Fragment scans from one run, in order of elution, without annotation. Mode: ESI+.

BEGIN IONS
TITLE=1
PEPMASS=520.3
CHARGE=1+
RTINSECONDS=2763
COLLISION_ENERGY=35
502.4 100
184.2 28
END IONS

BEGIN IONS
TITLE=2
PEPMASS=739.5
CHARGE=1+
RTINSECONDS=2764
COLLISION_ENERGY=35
598.5 13
597.5 100
596.9 10
END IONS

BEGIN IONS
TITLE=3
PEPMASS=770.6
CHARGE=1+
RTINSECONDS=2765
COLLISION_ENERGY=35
753.7 7
752.5 23
751.8 9
742.6 8
727.4 23
726.7 78
725.6 100
724.5 18
696.4 8
672.7 7
629.5 72
628.6 29
627.7 40
623.3 19
591.3 17
576.7 14
573.6 9
533.6 9
END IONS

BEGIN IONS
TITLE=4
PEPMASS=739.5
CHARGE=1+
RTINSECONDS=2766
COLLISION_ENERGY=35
598.5 10
597.5 100
END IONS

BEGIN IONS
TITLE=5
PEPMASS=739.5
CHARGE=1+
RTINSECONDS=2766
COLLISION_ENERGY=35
598.5 30
597.5 100
END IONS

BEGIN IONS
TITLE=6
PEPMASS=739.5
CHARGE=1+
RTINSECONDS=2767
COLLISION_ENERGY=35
598.5 11
597.5 100
END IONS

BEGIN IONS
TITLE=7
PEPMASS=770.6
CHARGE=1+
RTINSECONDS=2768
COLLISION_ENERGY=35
753.5 10
752.4 13
749.0 6
735.1 10
727.4 23
726.5 31
725.5 100
724.5 10
672.5 6
658.6 6
629.5 48
628.6 28
627.6 28
624.7 11
598.6 6
591.6 11
576.4 11
525.6 5
END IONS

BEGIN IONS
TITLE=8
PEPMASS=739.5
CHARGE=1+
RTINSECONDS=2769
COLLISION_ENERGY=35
598.5 12
597.5 100
END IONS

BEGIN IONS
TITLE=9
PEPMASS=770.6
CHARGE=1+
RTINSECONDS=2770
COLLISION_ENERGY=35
752.4 11
735.6 4
727.2 20
726.5 29
725.5 100
712.9 5
709.6 5
672.5 4
645.7 4
629.6 52
628.6 17
627.4 14
623.6 9
598.5 6
594.4 4
590.7 7
576.9 5
569.5 4
END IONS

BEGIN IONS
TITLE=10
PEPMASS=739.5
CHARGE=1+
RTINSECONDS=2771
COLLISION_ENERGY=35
598.6 12
597.5 100
END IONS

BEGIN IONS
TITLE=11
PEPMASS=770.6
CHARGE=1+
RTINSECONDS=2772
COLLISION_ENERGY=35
752.5 7
748.0 4
734.4 5
727.9 7
727.2 16
726.6 31
725.6 100
724.7 15
711.5 10
652.4 6
629.7 31
629.0 20
627.6 34
623.6 5
598.4 4
591.3 7
533.3 3
440.6 4
END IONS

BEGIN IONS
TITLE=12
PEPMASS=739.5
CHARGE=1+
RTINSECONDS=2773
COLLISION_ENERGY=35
598.6 11
597.5 100
END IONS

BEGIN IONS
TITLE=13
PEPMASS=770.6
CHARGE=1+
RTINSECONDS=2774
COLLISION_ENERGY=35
753.7 3
752.6 20
735.5 4
727.6 6
726.5 32
725.4 100
690.7 4
658.5 5
629.7 47
628.6 15
627.5 24
623.3 11
599.8 3
598.5 6
494.6 5
492.6 5
465.7 3
313.3 4
END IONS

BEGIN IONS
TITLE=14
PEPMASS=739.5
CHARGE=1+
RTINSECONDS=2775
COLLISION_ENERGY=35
598.5 9
597.5 100
END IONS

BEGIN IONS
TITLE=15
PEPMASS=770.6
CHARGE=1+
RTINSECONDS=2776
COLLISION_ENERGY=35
753.4 5
752.5 36
734.7 7
727.4 14
726.5 53
725.5 100
724.5 17
630.3 6
629.5 52
628.5 13
627.5 39
623.3 12
605.9 5
591.2 5
576.4 6
573.6 9
491.5 6
473.3 5
END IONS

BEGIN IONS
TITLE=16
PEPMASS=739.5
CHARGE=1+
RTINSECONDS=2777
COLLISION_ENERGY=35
598.5 10
597.5 100
END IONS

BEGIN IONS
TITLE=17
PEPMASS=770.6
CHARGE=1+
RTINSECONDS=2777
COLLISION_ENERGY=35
752.8 9
727.5 12
726.6 45
725.6 100
724.9 19
681.9 4
645.7 7
629.7 40
628.9 34
627.6 23
626.7 11
598.6 7
591.5 17
573.4 5
449.2 4
367.5 4
335.3 5
313.5 5
END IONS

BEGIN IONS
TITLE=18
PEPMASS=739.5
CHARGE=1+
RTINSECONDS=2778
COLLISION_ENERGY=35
598.5 19
597.5 100
END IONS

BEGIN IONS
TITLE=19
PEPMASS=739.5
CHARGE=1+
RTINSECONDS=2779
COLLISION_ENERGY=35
598.5 11
597.5 100
END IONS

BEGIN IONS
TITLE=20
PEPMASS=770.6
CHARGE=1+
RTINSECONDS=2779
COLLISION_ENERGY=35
752.2 7
747.3 12
727.5 21
726.6 23
725.5 100
710.6 7
629.7 19
628.8 44
627.6 27
623.4 5
598.5 6
591.4 6
578.3 4
576.4 5
568.8 5
491.2 4
455.4 7
335.3 6
END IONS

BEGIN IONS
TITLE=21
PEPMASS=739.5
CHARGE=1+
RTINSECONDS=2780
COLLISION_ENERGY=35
598.5 23
597.5 100
END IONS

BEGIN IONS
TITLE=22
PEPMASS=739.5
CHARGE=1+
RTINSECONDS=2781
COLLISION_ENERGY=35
598.5 10
597.5 100
END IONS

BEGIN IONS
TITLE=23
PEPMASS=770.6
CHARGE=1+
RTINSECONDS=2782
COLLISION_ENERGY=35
753.1 4
752.3 7
734.6 5
727.4 9
726.3 33
725.4 100
694.6 4
658.7 16
645.8 4
630.5 6
629.6 70
628.7 12
627.7 26
623.4 5
613.6 5
591.5 16
478.6 4
349.2 5
END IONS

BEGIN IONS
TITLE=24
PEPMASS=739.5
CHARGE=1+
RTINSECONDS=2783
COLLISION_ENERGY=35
598.6 11
597.5 100
END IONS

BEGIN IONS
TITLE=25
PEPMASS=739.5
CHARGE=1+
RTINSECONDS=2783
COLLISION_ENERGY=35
598.5 25
597.5 100
END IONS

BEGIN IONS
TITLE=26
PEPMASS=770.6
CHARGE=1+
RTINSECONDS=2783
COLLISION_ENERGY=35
752.6 13
735.6 4
727.6 10
726.6 27
725.5 100
724.9 11
629.7 60
628.6 30
627.6 22
626.4 5
624.4 5
623.4 13
605.7 6
598.5 8
591.4 20
576.3 5
573.6 7
491.2 8
END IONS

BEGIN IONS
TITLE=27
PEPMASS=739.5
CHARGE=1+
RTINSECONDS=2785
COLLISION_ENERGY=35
598.5 11
597.5 100
END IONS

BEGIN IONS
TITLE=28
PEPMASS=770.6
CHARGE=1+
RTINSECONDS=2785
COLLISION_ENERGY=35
752.5 17
751.4 3
727.3 10
726.6 29
725.6 100
724.7 6
657.4 3
629.6 43
628.4 10
627.5 20
623.4 7
605.8 5
598.7 6
591.3 11
576.6 4
480.5 4
458.4 4
313.5 4
END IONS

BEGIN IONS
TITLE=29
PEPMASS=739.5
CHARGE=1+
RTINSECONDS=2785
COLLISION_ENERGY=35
598.5 33
597.5 100
END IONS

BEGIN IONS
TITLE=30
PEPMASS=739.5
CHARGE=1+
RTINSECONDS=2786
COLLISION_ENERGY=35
598.6 11
597.5 100
END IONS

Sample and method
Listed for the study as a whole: Medicago truncatula, blank sample
Mass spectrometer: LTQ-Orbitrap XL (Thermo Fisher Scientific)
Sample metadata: treatment: 34S-labeled; organism: Medicago truncatula; cultivar: Jemalong A17
Project: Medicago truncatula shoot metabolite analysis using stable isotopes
